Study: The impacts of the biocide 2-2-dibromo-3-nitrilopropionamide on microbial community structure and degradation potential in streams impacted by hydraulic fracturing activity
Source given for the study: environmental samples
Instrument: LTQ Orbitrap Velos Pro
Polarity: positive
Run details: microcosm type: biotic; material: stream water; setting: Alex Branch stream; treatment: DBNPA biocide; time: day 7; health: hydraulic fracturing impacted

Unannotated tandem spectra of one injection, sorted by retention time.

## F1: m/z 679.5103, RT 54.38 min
peaks <- data.frame(mass = c(209.1663, 210.1503, 309.2557, 326.2824, 336.2305, 337.2147, 337.2322, 435.3361, 436.3201, 437.3232, 452.3628, 453.3460, 453.3665, 561.4164, 562.3995, 563.4037, 569.4788, 643.4957, 644.4991, 661.5062, 662.5097, 663.5133, 679.5154),
  rel_int = c(14, 8, 7, 23, 37, 10, 6, 80, 31, 8, 56, 19, 13, 8, 31, 12, 13, 29, 12, 216, 93, 13, 999))

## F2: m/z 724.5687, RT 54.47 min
peaks <- data.frame(mass = c(267.2036, 280.2109, 310.2220, 324.2378, 338.2547, 341.2415, 354.2484, 368.2641, 382.2794, 385.2656, 398.2746, 412.2911, 426.3065, 442.3004, 456.3153, 486.3264, 500.3369, 502.3238, 506.1049, 507.1078, 523.1125, 524.1165, 525.1194, 530.3526, 544.3689, 546.3477, 574.3795, 590.3764, 618.4070, 634.4000, 636.3436, 680.3697, 681.4930, 689.4577, 707.4688, 714.6405),
  rel_int = c(51, 82, 93, 126, 91, 54, 200, 137, 93, 54, 219, 83, 86, 238, 122, 359, 53, 82, 121, 135, 92, 540, 647, 156, 55, 122, 928, 164, 213, 413, 52, 999, 93, 138, 433, 49))

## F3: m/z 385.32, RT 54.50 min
peaks <- data.frame(mass = c(120.0236, 155.1431, 165.1396, 175.0027, 202.0508, 212.2704, 226.1438, 228.8746, 240.1593, 277.0027, 303.0320, 321.0727, 322.2511, 334.7277, 350.0656, 351.0677, 353.2070, 357.0587, 357.0834, 363.3220, 366.0750, 367.0929, 367.2219, 367.3096, 368.0766, 368.8936, 375.8000, 376.3011),
  rel_int = c(22, 13, 12, 48, 14, 10, 29, 11, 24, 13, 20, 11, 11, 26, 38, 12, 137, 22, 10, 11, 12, 93, 58, 12, 999, 10, 31, 15))

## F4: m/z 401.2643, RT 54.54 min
peaks <- data.frame(mass = c(210.1489, 227.1755, 228.1594, 242.1752, 259.2016, 337.2121, 369.2382, 383.2539, 401.2645),
  rel_int = c(66, 35, 42, 81, 18, 421, 999, 58, 187))

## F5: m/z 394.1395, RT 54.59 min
peaks <- data.frame(mass = c(170.1539, 180.1384, 197.1649, 198.1489, 289.1909, 306.2180, 307.2016, 323.0804, 349.0819, 359.3057, 365.0774, 375.9005, 376.2960, 377.1134, 377.3163),
  rel_int = c(23, 96, 149, 141, 13, 31, 999, 11, 28, 31, 26, 22, 316, 147, 229))

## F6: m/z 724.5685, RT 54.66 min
peaks <- data.frame(mass = c(210.7727, 248.8721, 263.0013, 281.3213, 295.2791, 296.8437, 331.2440, 369.9936, 382.0172, 397.9635, 417.7711, 427.0690, 435.7334, 477.5765, 488.0394, 498.9629, 505.1039, 506.1070, 523.1139, 524.1174, 588.3244, 606.7197, 613.8118, 616.1725, 628.1687, 678.4988, 679.3196, 679.4099, 679.5861, 688.4467, 706.2010, 706.4555, 710.0334, 714.3110, 715.9962),
  rel_int = c(13, 12, 15, 15, 13, 13, 14, 14, 15, 14, 14, 15, 13, 14, 14, 14, 111, 250, 414, 999, 15, 13, 14, 83, 13, 24, 13, 85, 14, 19, 27, 60, 16, 15, 15))

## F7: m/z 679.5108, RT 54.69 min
peaks <- data.frame(mass = c(209.1663, 210.1503, 226.1930, 309.2558, 326.2824, 327.2859, 336.2305, 337.2148, 337.2320, 417.3256, 435.3361, 436.3201, 437.3230, 452.3628, 453.3459, 453.3663, 454.3494, 471.3574, 561.4166, 562.3995, 563.4037, 569.4788, 570.4818, 643.4957, 644.4994, 661.5060, 662.5095, 663.5134, 679.5154),
  rel_int = c(19, 11, 8, 10, 29, 5, 47, 13, 8, 5, 110, 40, 9, 70, 26, 16, 7, 6, 9, 43, 13, 18, 5, 35, 15, 314, 137, 20, 999))

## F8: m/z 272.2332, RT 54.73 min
peaks <- data.frame(mass = c(71.0977, 77.8903, 120.0238, 126.1276, 128.1434, 136.0055, 137.1234, 143.9030, 155.1317, 173.2001, 199.2169, 201.9743, 209.1639, 226.9279, 227.1753, 229.0706, 239.1000, 240.1235, 242.9839, 244.2019, 254.1867, 254.2489, 255.1704, 256.0206),
  rel_int = c(28, 28, 79, 32, 160, 32, 25, 22, 24, 26, 45, 36, 32, 28, 38, 24, 27, 87, 30, 79, 68, 29, 999, 43))

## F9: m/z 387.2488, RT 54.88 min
peaks <- data.frame(mass = c(210.1489, 227.1754, 228.1594, 242.1752, 259.2016, 337.2120, 355.2228, 369.2381, 387.2488),
  rel_int = c(35, 42, 39, 36, 16, 436, 325, 999, 101))

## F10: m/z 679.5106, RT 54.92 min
peaks <- data.frame(mass = c(209.1666, 210.1505, 226.1933, 309.2562, 326.2828, 336.2310, 337.2149, 337.2333, 435.3366, 436.3204, 437.3239, 452.3633, 453.3466, 453.3665, 471.3582, 561.4171, 562.4001, 563.4041, 569.4792, 643.4965, 644.4998, 661.5069, 662.5104, 663.5140, 679.5163),
  rel_int = c(16, 8, 6, 8, 26, 39, 11, 6, 89, 32, 8, 59, 22, 14, 5, 8, 34, 11, 14, 33, 13, 241, 108, 14, 999))

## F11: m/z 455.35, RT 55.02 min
peaks <- data.frame(mass = c(182.1540, 209.1650, 210.1489, 210.1682, 211.1522, 226.1914, 227.1949, 228.1594, 229.1626, 326.2806, 327.2838, 336.2283, 337.2317, 344.3103, 418.3259, 436.3363, 437.3394, 455.3494),
  rel_int = c(10, 227, 61, 212, 55, 73, 65, 15, 12, 12, 38, 74, 223, 20, 71, 986, 81, 999))

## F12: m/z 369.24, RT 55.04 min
peaks <- data.frame(mass = c(210.1490, 227.1755, 228.1595, 242.1752, 337.2121, 350.0660, 351.0692),
  rel_int = c(106, 40, 49, 61, 999, 89, 309))

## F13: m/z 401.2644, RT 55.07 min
peaks <- data.frame(mass = c(210.1489, 227.1754, 228.1594, 242.1751, 259.2016, 337.2120, 369.2382, 383.2538, 401.2645),
  rel_int = c(55, 36, 41, 77, 16, 400, 999, 60, 130))

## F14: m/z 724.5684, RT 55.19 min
peaks <- data.frame(mass = c(187.8414, 202.2091, 235.7877, 270.1083, 282.1170, 336.1571, 364.3710, 389.9093, 427.0984, 477.6678, 505.1042, 506.1066, 523.1140, 524.1172, 559.5556, 560.7066, 587.9373, 616.1704, 631.1624, 651.4000, 660.4095, 678.4956, 679.4115, 706.2023, 706.4545, 714.6292),
  rel_int = c(13, 17, 14, 15, 15, 14, 18, 16, 17, 16, 101, 258, 438, 999, 17, 14, 15, 100, 18, 19, 15, 23, 103, 24, 58, 22))

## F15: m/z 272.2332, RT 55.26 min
peaks <- data.frame(mass = c(60.0891, 76.0119, 79.9513, 100.1113, 120.0236, 126.1278, 128.1434, 152.9204, 153.8217, 157.8808, 173.8464, 180.1342, 199.1231, 199.2166, 201.9731, 240.1234, 254.1869, 255.1705, 256.0223),
  rel_int = c(17, 23, 19, 28, 34, 31, 185, 20, 19, 19, 19, 21, 17, 46, 27, 51, 28, 999, 24))

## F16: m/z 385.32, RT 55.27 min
peaks <- data.frame(mass = c(175.0025, 202.0501, 208.1332, 226.1441, 240.1593, 244.1808, 334.7267, 335.1971, 338.7890, 350.0661, 353.2071, 357.0589, 367.0929, 367.2224, 368.0766, 368.2535, 375.7594),
  rel_int = c(21, 45, 13, 12, 34, 13, 15, 23, 11, 62, 180, 36, 106, 75, 999, 26, 11))

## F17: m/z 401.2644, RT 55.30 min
peaks <- data.frame(mass = c(242.1751, 243.1785, 337.2120, 338.2156, 369.2386, 370.2417, 384.2575),
  rel_int = c(15, 21, 47, 199, 195, 999, 51))

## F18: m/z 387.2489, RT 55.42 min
peaks <- data.frame(mass = c(210.1489, 227.1755, 228.1594, 242.1752, 259.2016, 337.2121, 355.2229, 369.2382, 387.2489),
  rel_int = c(35, 39, 36, 34, 18, 442, 318, 999, 114))

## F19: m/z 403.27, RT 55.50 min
peaks <- data.frame(mass = c(243.1785, 337.2122, 338.2158, 339.2184, 369.2385, 370.2420, 371.2444, 385.0820, 385.2601),
  rel_int = c(13, 31, 45, 161, 76, 189, 999, 12, 53))

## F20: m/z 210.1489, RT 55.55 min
peaks <- data.frame(mass = c(70.0651, 82.0651, 83.0855, 84.0807, 97.0647, 100.0756, 100.1120, 110.0600, 111.0440, 112.0757, 124.0758, 126.0914, 128.0706, 136.1121, 140.0706, 142.0863, 147.1168, 149.1325, 150.1279, 157.1011, 163.1117, 164.1434, 166.1590, 174.1277, 175.1117, 182.1539, 192.1383, 193.1222, 210.1488),
  rel_int = c(13, 17, 10, 12, 15, 65, 86, 20, 217, 71, 14, 71, 482, 9, 192, 20, 88, 29, 9, 11, 11, 72, 43, 15, 53, 766, 332, 29, 999))

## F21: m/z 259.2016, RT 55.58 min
peaks <- data.frame(mass = c(100.1121, 117.1386, 209.1649, 210.1489, 227.1754, 242.1751, 259.2017),
  rel_int = c(177, 50, 999, 157, 549, 51, 291))

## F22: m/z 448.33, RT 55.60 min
peaks <- data.frame(mass = c(110.9902, 180.0499, 183.8426, 194.2438, 196.8752, 205.1337, 209.1655, 210.1496, 210.7804, 212.9429, 256.7695, 283.2996, 285.0347, 300.2044, 315.1924, 329.2071, 333.3979, 336.2282, 343.2230, 383.9131, 385.2334, 403.0935, 403.2334, 409.7304, 430.0745, 430.2250, 431.3019),
  rel_int = c(101, 114, 108, 109, 130, 431, 128, 151, 116, 132, 116, 113, 117, 186, 183, 999, 140, 269, 373, 130, 712, 663, 331, 126, 216, 423, 271))

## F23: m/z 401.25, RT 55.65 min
peaks <- data.frame(mass = c(210.1503, 227.1769, 228.1609, 242.1767, 259.2033, 337.2143, 338.2178, 369.2407, 370.2441, 383.2563),
  rel_int = c(104, 47, 59, 109, 23, 496, 18, 999, 100, 55))

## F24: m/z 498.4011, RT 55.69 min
peaks <- data.frame(mass = c(253.2370, 297.0395, 298.0438, 310.3793, 387.0716, 394.9243, 401.2563, 404.0771, 405.0819, 453.2717, 453.3462, 462.1193, 470.3733, 476.7746, 480.0609, 480.1294, 480.3494, 481.3416),
  rel_int = c(10, 22, 37, 11, 19, 12, 15, 19, 108, 106, 110, 36, 13, 12, 14, 999, 19, 30))

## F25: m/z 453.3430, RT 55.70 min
peaks <- data.frame(mass = c(182.1553, 209.1663, 210.1503, 226.1929, 228.1610, 326.2825, 335.2466, 336.2305, 337.2339, 343.3091, 417.3257, 435.3362, 436.3395, 453.3465),
  rel_int = c(10, 185, 57, 100, 13, 16, 14, 179, 19, 28, 40, 999, 288, 885))

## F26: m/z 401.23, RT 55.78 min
peaks <- data.frame(mass = c(210.1492, 227.1758, 228.1597, 242.1755, 259.2020, 337.2125, 369.2387, 370.2422, 383.2544),
  rel_int = c(76, 37, 51, 88, 21, 447, 999, 30, 60))

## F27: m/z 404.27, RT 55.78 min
peaks <- data.frame(mass = c(338.2156, 339.2183, 340.2207, 370.2419, 371.2445, 372.2469, 386.2629),
  rel_int = c(45, 38, 130, 125, 142, 999, 45))

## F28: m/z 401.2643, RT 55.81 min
peaks <- data.frame(mass = c(210.1489, 211.1522, 227.1754, 228.1593, 228.1787, 229.1628, 242.1750, 243.1785, 337.2122, 338.2155, 369.2384, 370.2415, 383.2538, 384.2573),
  rel_int = c(12, 12, 17, 17, 14, 14, 29, 28, 112, 234, 568, 999, 31, 56))

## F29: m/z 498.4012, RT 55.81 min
peaks <- data.frame(mass = c(126.9308, 132.9321, 133.0578, 144.0591, 186.1609, 284.1473, 294.0483, 295.3140, 299.8304, 337.1997, 355.2237, 369.2325, 382.2336, 391.7457, 401.2553, 406.0821, 410.0244, 453.1896, 453.2694, 454.2721, 454.3473, 480.9863, 481.1293, 481.3015, 481.3309, 482.0627, 482.3427, 489.8296),
  rel_int = c(35, 31, 33, 40, 35, 37, 34, 29, 31, 49, 56, 58, 44, 48, 62, 101, 40, 108, 39, 355, 92, 57, 999, 260, 56, 60, 84, 34))

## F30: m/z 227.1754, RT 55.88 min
peaks <- data.frame(mass = c(88.9714, 89.0602, 91.0406, 100.1120, 101.1156, 103.9956, 108.8646, 109.9785, 117.0577, 137.0250, 137.0639, 144.9345, 147.8758, 181.1052, 203.0771, 206.8971, 210.1489, 210.1682, 211.1523, 212.0824, 220.8017),
  rel_int = c(18, 17, 20, 39, 45, 17, 20, 19, 17, 17, 17, 21, 18, 18, 116, 20, 329, 999, 23, 256, 17))

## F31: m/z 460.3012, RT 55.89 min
peaks <- data.frame(mass = c(136.1732, 221.2393, 271.8431, 290.1125, 295.7822, 328.9779, 354.0757, 355.4321, 364.6855, 372.0855, 386.0452, 388.4462, 400.2515, 401.2587, 415.2545, 420.8620, 432.1094, 433.1176, 442.0704, 442.1276, 442.1907, 442.2216),
  rel_int = c(34, 36, 32, 30, 35, 31, 125, 31, 29, 50, 35, 29, 48, 56, 999, 32, 52, 53, 91, 34, 42, 62))

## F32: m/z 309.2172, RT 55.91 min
peaks <- data.frame(mass = c(100.0758, 100.1120, 111.0441, 112.0756, 120.0236, 126.0912, 128.0706, 136.0054, 140.0706, 180.1384, 182.1171, 182.1540, 192.1382, 207.0363, 209.1650, 210.1490, 210.1693, 213.7581, 217.1857, 227.1756, 228.1583, 253.1538, 256.9557, 262.7744, 277.9183, 278.0129, 283.8236, 291.2070, 291.2444, 291.9614, 291.9881, 309.2172),
  rel_int = c(14, 23, 62, 30, 18, 15, 79, 13, 55, 20, 42, 529, 16, 8, 65, 830, 18, 9, 11, 34, 14, 17, 9, 10, 10, 8, 11, 30, 16, 35, 9, 999))

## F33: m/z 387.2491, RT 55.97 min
peaks <- data.frame(mass = c(210.1489, 227.1755, 228.1594, 242.1752, 259.2017, 337.2121, 355.2229, 369.0799, 369.2382, 387.2488),
  rel_int = c(26, 39, 33, 31, 17, 411, 321, 12, 999, 45))

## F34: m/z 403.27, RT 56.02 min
peaks <- data.frame(mass = c(243.1784, 337.2122, 338.2157, 339.2181, 369.2383, 370.2419, 371.2443, 385.2601),
  rel_int = c(10, 26, 45, 156, 68, 190, 999, 50))

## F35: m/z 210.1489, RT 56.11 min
peaks <- data.frame(mass = c(70.0651, 82.0651, 83.0855, 84.0807, 96.0807, 97.0648, 100.0757, 100.1120, 101.1154, 110.0600, 111.0440, 112.0757, 124.0757, 126.0914, 127.0866, 128.0706, 128.0906, 136.1120, 139.0867, 140.0706, 142.0863, 147.1168, 149.1324, 150.1277, 157.1012, 163.1117, 164.1434, 166.1590, 174.1278, 175.1117, 181.1222, 182.1539, 192.1383, 193.1222, 210.1489),
  rel_int = c(12, 23, 12, 13, 10, 20, 80, 133, 14, 32, 281, 89, 18, 104, 16, 644, 11, 16, 28, 249, 24, 84, 29, 11, 14, 14, 101, 49, 20, 55, 11, 999, 427, 27, 862))

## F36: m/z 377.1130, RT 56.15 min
peaks <- data.frame(mass = c(303.0394, 321.0506, 331.0713, 349.0818, 377.1131),
  rel_int = c(26, 126, 181, 999, 782))

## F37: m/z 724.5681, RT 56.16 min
peaks <- data.frame(mass = c(211.8300, 235.9722, 316.0986, 335.7803, 360.0084, 367.7469, 395.0812, 426.0725, 436.1191, 448.7644, 461.5103, 476.7397, 502.3103, 505.1034, 506.1060, 518.3880, 523.1134, 524.1169, 532.4171, 541.5318, 598.0942, 616.1716, 617.1818, 651.1652, 679.4118, 706.2009, 706.4446),
  rel_int = c(27, 27, 25, 25, 33, 26, 28, 23, 23, 24, 28, 26, 27, 113, 227, 23, 466, 999, 30, 24, 24, 488, 34, 31, 196, 51, 31))

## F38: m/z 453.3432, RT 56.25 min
peaks <- data.frame(mass = c(209.1652, 210.1492, 210.1685, 226.1917, 228.1596, 326.2807, 335.2448, 336.2287, 337.2321, 343.3073, 417.3234, 435.3338, 436.3371, 437.3397, 453.3439),
  rel_int = c(181, 54, 12, 101, 12, 13, 15, 184, 23, 26, 42, 999, 300, 11, 997))

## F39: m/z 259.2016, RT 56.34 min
peaks <- data.frame(mass = c(100.1122, 117.1387, 120.0238, 209.1650, 210.1490, 227.1108, 227.1756, 241.1548, 242.1390, 242.1750, 259.2017),
  rel_int = c(148, 46, 10, 999, 150, 13, 584, 42, 59, 47, 68))

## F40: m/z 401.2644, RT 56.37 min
peaks <- data.frame(mass = c(227.1756, 228.1595, 228.1792, 229.1627, 242.1752, 243.1786, 337.2122, 338.2157, 369.2386, 370.2417, 383.2539, 384.2576),
  rel_int = c(12, 11, 11, 11, 17, 23, 56, 208, 280, 999, 11, 53))
